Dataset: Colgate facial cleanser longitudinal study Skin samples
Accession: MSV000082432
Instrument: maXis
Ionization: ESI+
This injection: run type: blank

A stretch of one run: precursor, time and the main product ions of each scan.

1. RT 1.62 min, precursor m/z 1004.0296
      Mass      Abund
---------------------
   945.988        124
   945.004        314
   943.993        999
   565.380         74
   408.756        100
   293.176         77
   227.081         75
   190.960        104
    84.082         83
    80.951        107

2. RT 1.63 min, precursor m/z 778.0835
      Mass      Abund
---------------------
   778.086        364
   736.062        232
   693.992        999
   561.961        152
   469.969        187
   449.960        185
   432.005        138
   429.949        150
   317.932        169
   298.920        154

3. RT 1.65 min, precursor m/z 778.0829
      Mass      Abund
---------------------
   778.089        197
   737.087        194
   736.040        385
   694.984        179
   694.000        999
   561.976        221
   338.926        194
   317.929        257
   205.915        262
   165.921        200

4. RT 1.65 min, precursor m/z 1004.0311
      Mass      Abund
---------------------
   945.989        162
   945.007        227
   944.937         59
   943.995        999
   943.610         45
   672.953         72
   657.800         46
   589.290         48
   195.058         71
    84.081        100

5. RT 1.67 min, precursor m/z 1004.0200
      Mass      Abund
---------------------
   945.946         85
   945.001        258
   943.987        999
   714.878         82
   659.973         47
   577.320        116
   349.131         43
   309.166         47
   283.164         84
   197.011         82

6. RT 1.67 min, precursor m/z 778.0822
      Mass      Abund
---------------------
   778.090        559
   737.035        171
   736.034        330
   694.987        311
   693.986        999
   561.972        166
   369.976        164
   337.962        253
   311.196        201
   297.186        189

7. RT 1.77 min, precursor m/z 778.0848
      Mass      Abund
---------------------
   778.083        128
   736.045        247
   693.994        999
   587.681        128
   561.971        288
   537.378        141
   429.935        141
   302.057        173
   236.968        136
   226.015        177

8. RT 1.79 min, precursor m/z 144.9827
      Mass      Abund
---------------------
   144.982        999
   121.965        335

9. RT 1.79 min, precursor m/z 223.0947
      Mass      Abund
---------------------
   223.097        999
   206.122        305
   205.198        174
   172.957        228
   131.978        297
    97.968         46

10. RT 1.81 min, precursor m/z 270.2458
      Mass      Abund
---------------------
   270.247        195
   247.225        305
   232.934        358
   231.021        318
   229.218        742
   211.204        999
   176.974        168
   130.093        292
   123.115        265
    97.065        230

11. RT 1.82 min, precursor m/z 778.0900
      Mass      Abund
---------------------
   778.088        684
   736.050        202
   694.003        999
   561.988        295
   493.347        173
   337.956        266
   312.195        173
   280.975        222
   226.932        222
   226.914        173

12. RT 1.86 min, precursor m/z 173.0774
      Mass      Abund
---------------------
   173.081        999
   150.011        129
   117.966         92

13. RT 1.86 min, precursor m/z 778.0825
      Mass      Abund
---------------------
   778.078        376
   736.021        133
   694.060        253
   693.987        999
   561.974        312
   541.973        162
   460.012        157
   297.921        128
   248.926        177
   165.949        206

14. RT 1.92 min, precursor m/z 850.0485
      Mass      Abund
---------------------
   850.047        451
   808.993        198
   808.004        999
   675.982        201
   655.971         38
   635.972         41
   563.986         61
   543.960         69
   451.956         54
   431.972         38

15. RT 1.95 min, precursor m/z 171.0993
      Mass      Abund
---------------------
   171.100        999
   171.062        236
   170.121        168

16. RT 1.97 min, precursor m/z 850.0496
      Mass      Abund
---------------------
   850.038        403
   809.007        130
   808.000        999
   675.969         58
   655.986         53
   563.960         53
   543.958         64
   471.961         55
   319.937         59
   228.913         47

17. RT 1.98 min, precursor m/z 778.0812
      Mass      Abund
---------------------
   778.080        353
   736.018        454
   695.001        245
   693.992        999
   541.961        166
   469.965        149
   439.209        146
   318.919        166
   295.139        174
   280.165        154

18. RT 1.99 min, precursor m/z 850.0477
      Mass      Abund
---------------------
   850.048        473
   808.999        184
   808.000        999
   675.984        115
   583.978         35
   563.967        105
   543.969         49
   411.944         40
   319.932         42
   299.932         49

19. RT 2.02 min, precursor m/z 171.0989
      Mass      Abund
---------------------
   171.100        999
    93.066         32

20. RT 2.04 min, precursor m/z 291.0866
      Mass      Abund
---------------------
   291.089        999
   273.073        100
   207.062        133
   179.073        142
   169.046        109
   165.055        297
   161.060        222
   139.041        761
   123.043        364
   119.047        103

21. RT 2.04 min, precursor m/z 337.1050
      Mass      Abund
---------------------
   337.101        999
   335.260         79
   335.179         27
   319.291        101
   280.160         43
   273.112         86
   244.139         85
   217.077         92
   201.094         59
   113.095         67

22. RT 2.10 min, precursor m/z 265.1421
      Mass      Abund
---------------------
   260.117        662
   241.087        581
   229.117        527
   221.119        540
   205.160        432
   187.056        527
   162.092        689
    95.092        946
    85.103        999

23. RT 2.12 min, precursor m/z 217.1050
      Mass      Abund
---------------------
   217.104        999
   165.086        284
    90.092        236

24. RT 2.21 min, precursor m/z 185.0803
      Mass      Abund
---------------------
   185.078        999
   170.056        269
   163.118        182
   153.049        348
   149.096        304
   123.077         50

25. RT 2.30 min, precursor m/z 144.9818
      Mass      Abund
---------------------
   144.983        365
   121.966        999

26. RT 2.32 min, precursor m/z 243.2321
      Mass      Abund
---------------------
   243.236        999
   225.148        148
   217.073        161
   209.153        155
   207.140        107
   206.200        102
   201.087         97
   165.124        155
   124.120        181
    97.104        130

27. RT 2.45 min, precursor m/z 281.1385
      Mass      Abund
---------------------
   279.126        402
   265.141        999
   241.227        526
   231.054        500
   223.210        376
   167.103        409
   158.036        396
   135.122        473
   125.102        551
   107.085        480

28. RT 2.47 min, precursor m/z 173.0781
      Mass      Abund
---------------------
   173.078        999
   162.003         92
   155.106        181
   155.075        209
   150.016        241

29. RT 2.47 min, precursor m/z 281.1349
      Mass      Abund
---------------------
   279.192        759
   265.134        999
   263.226        461
   263.129        490
   242.239        413
   189.089        711
   150.034        960
   137.131        547
   101.060        547
    95.086        519

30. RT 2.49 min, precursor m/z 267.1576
      Mass      Abund
---------------------
   265.141        213
   249.109        999
   245.078        185
   231.110        166
   218.084        220
   189.118        172
   187.079        255
   176.078        226
   172.072        194
   111.114        210

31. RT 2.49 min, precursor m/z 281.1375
      Mass      Abund
---------------------
   281.134        999
   265.142        559
   251.131        183
   223.132        180
   221.222        180
   189.130        258
   169.084        177
   165.085        205
   149.060        171
   123.116        192

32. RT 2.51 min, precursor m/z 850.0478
      Mass      Abund
---------------------
   850.049        347
   809.002        233
   808.002        999
   693.993         51
   675.983        157
   543.957         62
   319.935         57
   248.921         57
   245.937         50
   227.927         81

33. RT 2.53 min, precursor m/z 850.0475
      Mass      Abund
---------------------
   850.053        430
   810.002         70
   809.002        216
   808.001        999
   676.974         56
   675.981        222
   655.976         45
   563.960         52
   543.965         57
   319.939        117

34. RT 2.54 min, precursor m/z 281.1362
      Mass      Abund
---------------------
   281.134        999
   265.250        160
   265.148        270
   263.129        146
   223.205        143
   222.181        170
   211.175        183
   173.099        320
    99.078        333
    85.064        166

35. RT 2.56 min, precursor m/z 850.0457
      Mass      Abund
---------------------
   850.054        251
   809.003        211
   808.002        999
   675.972        152
   655.974         44
   583.982         68
   543.974         39
   451.955         57
   319.938         54
   258.971         38

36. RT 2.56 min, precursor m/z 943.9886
      Mass      Abund
---------------------
   944.001        999
   942.002         55
   485.174        178
   484.183        217
   483.181        794
   424.458         59
   367.105         58
   286.960         52
   261.121         75
   134.054         59

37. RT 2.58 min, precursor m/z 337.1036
      Mass      Abund
---------------------
   337.104        999
   335.227        111
   335.182         96
   335.134         71
   321.282         88
   311.189         73
   267.016         95
   258.261         89
   219.050         84

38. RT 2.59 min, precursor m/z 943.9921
      Mass      Abund
---------------------
   943.998        999
   661.089         44
   651.201         44
   563.972         46
   483.183        280
   431.244         73
   291.081         69
   291.039         58
   247.940         62
   224.040         63

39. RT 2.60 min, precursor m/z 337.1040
      Mass      Abund
---------------------
   337.104        999
   335.195         87
   313.147         68
   307.146         96
   278.068         96
   243.083        121
   236.983         46
   195.121         71
   176.035         32
   139.109        102

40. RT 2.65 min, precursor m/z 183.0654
      Mass      Abund
---------------------
   183.063        999
   177.983        138
   165.081         92
   160.969         96
   159.971        308
   155.067        134
   140.046        140
   139.003        191
    97.990         44
    97.971        138

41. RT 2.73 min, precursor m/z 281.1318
      Mass      Abund
---------------------
   281.131        999
   262.148        385
   242.233        271
   225.105        309
   217.083        271
   201.157        281
   194.045        371
   149.016        285
   121.028        304
   107.087        281

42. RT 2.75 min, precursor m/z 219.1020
      Mass      Abund
---------------------
   219.099        999
   201.087         74
   189.097        274
   185.118         47
   174.076        211
   169.061        102
   158.066         80
   155.066         82
   115.999         80

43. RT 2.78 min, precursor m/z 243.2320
      Mass      Abund
---------------------
   243.229        999
   225.145        142
   225.110        142
   209.159        151
   207.138        159
   185.077        220
   152.115        142
   133.099        226
   122.977        252
    97.099        229

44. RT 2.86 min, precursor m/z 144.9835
      Mass      Abund
---------------------
   144.980        999
   131.961        366
   122.966        148
   121.969        541
   103.956        178

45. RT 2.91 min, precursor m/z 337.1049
      Mass      Abund
---------------------
   337.100        999
   335.202        158
   331.204        100
   319.304         79
   319.093         86
   286.274         84
   261.062        137
   185.115         90
   176.126         76
   159.072        125

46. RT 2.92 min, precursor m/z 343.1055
      Mass      Abund
---------------------
   325.086        160
   295.135        175
   267.190        170
   238.094        272
   222.064        267
   181.048        999
   143.114        140
   137.065        207
   133.066        180
   131.051        185

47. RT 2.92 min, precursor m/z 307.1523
      Mass      Abund
---------------------
   307.150        999
   305.130         63
   263.124         67
   260.179         89
   245.146         66
   209.157         59
   196.022         84
   177.088         91
   173.142         67
   129.090         77

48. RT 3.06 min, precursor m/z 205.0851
      Mass      Abund
---------------------
   187.099        699
   174.061        628
   173.060        942
   169.091        999
   139.022        685
   107.087        984

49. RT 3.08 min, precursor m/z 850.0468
      Mass      Abund
---------------------
   850.046        495
   809.980         62
   809.005        132
   808.000        999
   675.981        129
   583.966         59
   563.973         56
   543.967         81
   320.915         62
   245.939         54

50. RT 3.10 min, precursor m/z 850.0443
      Mass      Abund
---------------------
   850.046        436
   808.994        203
   808.000        999
   675.978        204
   563.963        105
   329.979         59
   319.926         85
   248.918         46
   246.926         54
   227.923         64

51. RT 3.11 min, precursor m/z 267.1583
      Mass      Abund
---------------------
   249.145        932
   245.183        529
   209.116        999
   207.102        647
   201.039        521
   167.102        621
   135.083        638
   127.956        512
   127.141        529
    95.083        613

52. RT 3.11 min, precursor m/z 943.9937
      Mass      Abund
---------------------
   943.992        999
   629.048        189
   587.133        176
   480.493        110
   445.175        110
   409.211        100
   379.060         93
   369.055        120
   352.060        103
   207.072        169

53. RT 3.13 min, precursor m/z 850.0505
      Mass      Abund
---------------------
   850.048        414
   808.992        113
   808.002        999
   675.986        294
   655.978         58
   563.975        108
   543.956         61
   469.964         60
   451.953        100
   225.930         76

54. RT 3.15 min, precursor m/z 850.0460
      Mass      Abund
---------------------
   850.045        473
   809.011        151
   807.997        999
   676.987         60
   675.973        207
   655.973         74
   583.964         67
   563.970         90
   299.929         62
   288.988         60

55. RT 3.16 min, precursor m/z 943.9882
      Mass      Abund
---------------------
   943.986        999
   602.068         62
   532.136         66
   424.479        102
   419.186         72
   401.148         81
   365.196         56
   282.137         71
   233.113         60
   151.112         67

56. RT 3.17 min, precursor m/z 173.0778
      Mass      Abund
---------------------
   173.080        999
   150.011        114
   149.936         73

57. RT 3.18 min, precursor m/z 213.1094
      Mass      Abund
---------------------
   213.111        999
   141.058        151

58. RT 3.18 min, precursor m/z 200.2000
      Mass      Abund
---------------------
   200.203        999
   183.138        118
   181.159         32
   163.149        104
   103.076        144

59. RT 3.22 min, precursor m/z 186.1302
      Mass      Abund
---------------------
   181.953        226
   170.057         67
   165.106        123
   163.112        999
   127.103         43
   119.972        176

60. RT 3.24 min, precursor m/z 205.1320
      Mass      Abund
---------------------
   205.128        999
   194.104        156
   178.121        335

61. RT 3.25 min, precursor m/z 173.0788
      Mass      Abund
---------------------
   173.079        999
   150.022        211
   149.937        232
    97.992        181

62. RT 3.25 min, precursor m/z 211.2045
      Mass      Abund
---------------------
   206.043        117
   195.123         71
   193.124         75
   153.067        139
   150.068        139
   149.059        999
   105.035        239
    95.080         98

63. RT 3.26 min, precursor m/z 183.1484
      Mass      Abund
---------------------
   183.147        999
   179.113        392
   165.082        279
   161.973        348
   161.102        358
   159.971        705
   157.144        274
   156.142        710
   100.079        372
    99.043        362

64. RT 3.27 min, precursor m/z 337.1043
      Mass      Abund
---------------------
   337.107        999
   335.193        267
   329.198        132
   313.191         90
   295.109        166
   259.123         97
   239.120         94
   192.103        162
   178.956        130
   151.098        153

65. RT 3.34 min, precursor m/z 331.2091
      Mass      Abund
---------------------
   315.277        151
   315.134        270
   297.151        160
   279.198        246
   263.244        219
   233.068        288
   211.200        151
   163.112        184
   150.057        157
   149.061        999

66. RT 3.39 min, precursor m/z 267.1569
      Mass      Abund
---------------------
   267.155        999
   265.140        122
   250.222        101
   249.143        127
   247.029        110
   229.211        132
   225.137        167
   222.008        129
   209.114         99
    83.017        150

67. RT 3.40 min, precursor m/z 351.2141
      Mass      Abund
---------------------
   351.212        999
   349.197        120
   293.180         74
   293.148         89
   255.035         91
   236.092         92
   231.137         74
   162.967         74
   124.087         86
   119.089         77

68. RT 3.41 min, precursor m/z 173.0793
      Mass      Abund
---------------------
   173.078        999
   132.007        148

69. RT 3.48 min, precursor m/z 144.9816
      Mass      Abund
---------------------
   144.984        943
   121.967        999

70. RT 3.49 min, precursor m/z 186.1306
      Mass      Abund
---------------------
   186.130        498
   181.124        999
   167.145        117
   164.112        165
   163.113        802
   163.086        132
   145.106        393
   142.994        199
   129.065        151
   105.071        304

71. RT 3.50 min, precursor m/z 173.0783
      Mass      Abund
---------------------
   173.078        999
   155.106         48

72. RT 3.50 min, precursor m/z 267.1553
      Mass      Abund
---------------------
   251.159        727
   249.174        661
   209.116        454
   189.120        649
   161.096        908
   134.104        402
   133.078        999
   119.086        234
   105.073        701

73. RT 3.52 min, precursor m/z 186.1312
      Mass      Abund
---------------------
   186.128        563
   181.127        113
   167.114        135
   166.112        148
   164.124        225
   163.116        999
   159.973        114
   145.967        113
   139.112        118
    77.008        121

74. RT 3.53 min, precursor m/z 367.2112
      Mass      Abund
---------------------
   365.200        999
   365.139        364
   339.230        307
   331.192        447
   307.159        297
   269.071        333
   263.133        333
   257.069        380
   251.129        546
   221.120        323

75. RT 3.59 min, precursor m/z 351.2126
      Mass      Abund
---------------------
   351.210        999
   349.257        118
   349.197        420
   327.171        116
   305.140        114
   303.159        110
   249.109        116
   211.136        114
   195.100        175
   165.092        118

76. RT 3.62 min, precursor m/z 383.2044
      Mass      Abund
---------------------
   383.201        999
   351.202        403
   313.214        207
   303.190        238
   267.163        215
   261.144        219
   184.123        223
   168.075        215
   124.053        296
   123.041        430

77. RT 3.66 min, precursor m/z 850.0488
      Mass      Abund
---------------------
   850.049        346
   809.997         47
   808.999        166
   808.000        999
   695.983         45
   675.977        118
   563.958         62
   543.963         55
   319.937         47
   245.936        111

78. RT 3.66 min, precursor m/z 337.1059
      Mass      Abund
---------------------
   337.108        999
   335.219        247
   335.187        120
   318.323        123
   296.020         87
   293.172        120
   239.087        110
   217.128        100
   149.094        113
   149.061        113

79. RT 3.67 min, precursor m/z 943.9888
      Mass      Abund
---------------------
   943.995        999
   922.050        113
   845.946        123
   598.087         93
   567.236         99
   513.213        101
   423.042        111
   336.125        145
   327.116         99
   195.037        141

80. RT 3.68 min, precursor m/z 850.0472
      Mass      Abund
---------------------
   850.049        638
   808.997        357
   807.999        999
   675.984        144
   563.963         84
   543.962        102
   440.995         50
   431.947         55
   319.935         84
   248.921         59

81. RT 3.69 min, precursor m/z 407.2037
      Mass      Abund
---------------------
   389.190        492
   373.122        456
   373.013        456
   368.207        434
   293.140        500
   265.139        639
   251.126        999
   221.110        426
   174.995        419
   109.064        558

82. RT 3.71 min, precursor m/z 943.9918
      Mass      Abund
---------------------
   943.992        999
   621.928         63
   495.169         48
   426.844         53
   370.132         46
   343.119         51
   259.071         66
   250.114         48
   245.067         50
   151.043         75

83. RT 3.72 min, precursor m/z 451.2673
      Mass      Abund
---------------------
   451.272        999
   449.261        380
   405.212        288
   293.137        299
   291.146        254
   233.154        262
   225.111        295
   177.094        240
   109.065        277
   107.084        243

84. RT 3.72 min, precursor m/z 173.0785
      Mass      Abund
---------------------
   173.079        999
   171.154         79
   155.147        169
   150.018        296

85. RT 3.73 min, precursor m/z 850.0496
      Mass      Abund
---------------------
   850.047        759
   809.013        168
   808.003        999
   675.976         83
   543.953         88
   319.933         68
   299.927         44
   248.913         50
   247.935         45
   218.968         41

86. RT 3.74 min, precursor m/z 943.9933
      Mass      Abund
---------------------
   943.994        999
   773.283         75
   574.120         83
   509.910         97
   469.265        123
   447.183         76
   359.139         77
   357.098        102
   199.156        105
   189.059         75

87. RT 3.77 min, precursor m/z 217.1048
      Mass      Abund
---------------------
   217.104        999
   207.087        207
   199.097        162
   157.096        178
    95.085        154

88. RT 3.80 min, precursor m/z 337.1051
      Mass      Abund
---------------------
   337.108        999
   335.214        132
   335.191        177
   330.196        132
   317.211         83
   313.203        119
   243.104         79
   237.111        154
   163.081         88
   159.113         86

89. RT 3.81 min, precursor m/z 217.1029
      Mass      Abund
---------------------
   217.102        999
   198.190        166
   163.143        131

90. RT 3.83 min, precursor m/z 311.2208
      Mass      Abund
---------------------
   294.209        538
   293.216        708
   263.103        348
   235.163        276
   211.167        999
   193.157        288
   169.119        367
   155.104        299
   123.079        363
   107.090        420

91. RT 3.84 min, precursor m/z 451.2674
      Mass      Abund
---------------------
   451.267        999
   449.258        327
   432.249        132
   432.225        118
   335.155        115
   263.130        122
   253.210        116
   251.060        155
   208.108        122
   183.103        122

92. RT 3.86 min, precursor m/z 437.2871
      Mass      Abund
---------------------
   437.285        999
   435.274        552
   435.218        269
   392.055        139
   307.146        130
   294.280        147
   266.006        112
   167.064        232
   145.084        176
    85.104        247

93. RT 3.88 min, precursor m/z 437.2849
      Mass      Abund
---------------------
   435.277        751
   435.235        999
   424.172        439
   417.254        411
   353.796        510
   233.118        418
   183.096        453
   177.054        489
   163.105        666
   101.059        418

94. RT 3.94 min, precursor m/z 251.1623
      Mass      Abund
---------------------
   251.161        999
   234.153         34
   232.136         34
   209.116         48
   186.925         43
   169.128         34
   148.818         23
   147.116         43
   147.078         49
   146.104         36

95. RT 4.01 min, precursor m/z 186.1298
      Mass      Abund
---------------------
   186.129        813
   167.144        150
   167.106        146
   167.070        208
   164.116        148
   163.113        999
   139.074        124
   127.092        107
   119.972        139
    95.014        159

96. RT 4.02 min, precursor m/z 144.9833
      Mass      Abund
---------------------
   144.985        625
   131.964        178
   131.947        213
   126.098        161
   123.966        120
   122.962         75
   122.019        110
   121.965        999
   118.061        178

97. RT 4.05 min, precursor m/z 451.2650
      Mass      Abund
---------------------
   451.267        999
   449.258        208
   448.302        128
   336.182        131
   335.182        418
   293.180         84
   264.085        157
   251.129        172
   171.066         82
    96.044        110

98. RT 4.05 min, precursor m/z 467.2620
      Mass      Abund
---------------------
   467.267        999
   465.248        398
   433.289        283
   409.212        263
   370.138        271
   325.158        295
   311.164        279
   293.128        366
   264.076        223
   251.146        271

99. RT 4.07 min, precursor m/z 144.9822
      Mass      Abund
---------------------
   144.985        999
   139.083        246
   131.960         75
   129.991         41
   121.967        757
   112.073        186

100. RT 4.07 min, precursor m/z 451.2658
      Mass      Abund
---------------------
   451.267        999
   449.297        183
   449.256        336
   350.195        148
   349.211        254
   335.192        263
   308.152        142
   291.162        166
   209.082        203
   198.080        142

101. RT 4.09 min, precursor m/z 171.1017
      Mass      Abund
---------------------
   171.099        999
   153.129        292
   135.079        157
   111.046        356
   107.088         84
    99.045        342
    91.050        205

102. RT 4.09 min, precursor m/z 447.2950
      Mass      Abund
---------------------
   447.296        999
   429.158        116
   411.235        105
   349.199        120
   329.208        105
   305.129         96
   280.157         96
   267.123        105
   249.108         96
   181.051        103

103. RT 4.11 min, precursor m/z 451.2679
      Mass      Abund
---------------------
   451.261        999
   449.297        144
   449.263        267
   393.213        135
   385.169        146
   335.180        127
   310.110        160
   295.202        251
   183.095        146
   177.060        129

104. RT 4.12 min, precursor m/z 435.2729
      Mass      Abund
---------------------
   435.270        999
   433.256        187
   401.219        106
   272.126         56
   247.119         51
   245.138         50
   227.128         63
   188.087         57
   125.136         77
   123.041         50

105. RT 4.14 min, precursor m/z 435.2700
      Mass      Abund
---------------------
   435.273        999
   433.223         84
   417.252        118
   319.145         99
   300.901        127
   261.137        153
   251.164         89
   234.105         84
   188.113        108
   183.051         96

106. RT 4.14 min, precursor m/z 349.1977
      Mass      Abund
---------------------
   349.195        999
   319.186        217
   277.212        199
   233.114        259
   213.149        482
   189.119        199
   175.068        370
   172.121        255
   165.127        213
    95.088        238

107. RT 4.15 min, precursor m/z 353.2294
      Mass      Abund
---------------------
   353.228        999
   351.219        123
   351.176         45
   335.227         43
   296.195         33
   251.159         27
   215.183         32
   197.006         30
   170.115         30
   125.100         31

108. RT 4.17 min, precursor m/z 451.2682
      Mass      Abund
---------------------
   451.263        999
   449.247        285
   449.171         87
   391.178        103
   328.191         92
   267.158         89
   251.122        154
   223.141        138
   149.096        103
   124.046        138

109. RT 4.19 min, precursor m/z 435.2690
      Mass      Abund
---------------------
   435.272        999
   433.264        239
   416.249        112
   415.239         71
   347.217         64
   333.169         69
   293.158         68
   240.109         69
   121.099         89
   118.040         86

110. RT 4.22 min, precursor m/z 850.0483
      Mass      Abund
---------------------
   850.040        290
   808.997         81
   808.003        999
   677.005         56
   675.977        172
   543.982         63
   431.949         77
   359.946         58
   245.938         53
   228.924         60

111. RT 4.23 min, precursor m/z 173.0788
      Mass      Abund
---------------------
   173.077        999
   162.011        185
   150.012        163
   143.997        335
   109.061        112

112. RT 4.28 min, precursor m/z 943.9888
      Mass      Abund
---------------------
   944.003        999
   701.214        154
   547.210        128
   395.071        140
   338.117        168
   299.111        133
   233.161        204
   208.066        149
   177.093        173
   169.088        154

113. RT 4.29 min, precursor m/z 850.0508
      Mass      Abund
---------------------
   850.042        288
   809.015        146
   808.003        999
   675.992        144
   543.966         85
   436.938         60
   431.953         74
   319.932        106
   248.920         77
   243.935         64

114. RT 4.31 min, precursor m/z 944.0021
      Mass      Abund
---------------------
   943.997        999
   858.230        155
   479.250        166
   421.253        133
   382.038        161
   323.121        172
   297.189        157
   283.092        144
   241.083        133
   209.080        133

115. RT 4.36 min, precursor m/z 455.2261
      Mass      Abund
---------------------
   455.225        999
   453.231         44
   452.264         46
   434.243         39
   373.242         39
   318.206         45
   295.169         51
   223.134         37
   211.096         55
   125.099         54

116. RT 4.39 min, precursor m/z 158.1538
      Mass      Abund
---------------------
   158.157        999
   128.952        106
   117.936        109

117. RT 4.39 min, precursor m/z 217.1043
      Mass      Abund
---------------------
   217.106        999
   190.098        225
   173.078        195

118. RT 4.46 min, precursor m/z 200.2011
      Mass      Abund
---------------------
   200.199        999
   141.054        160
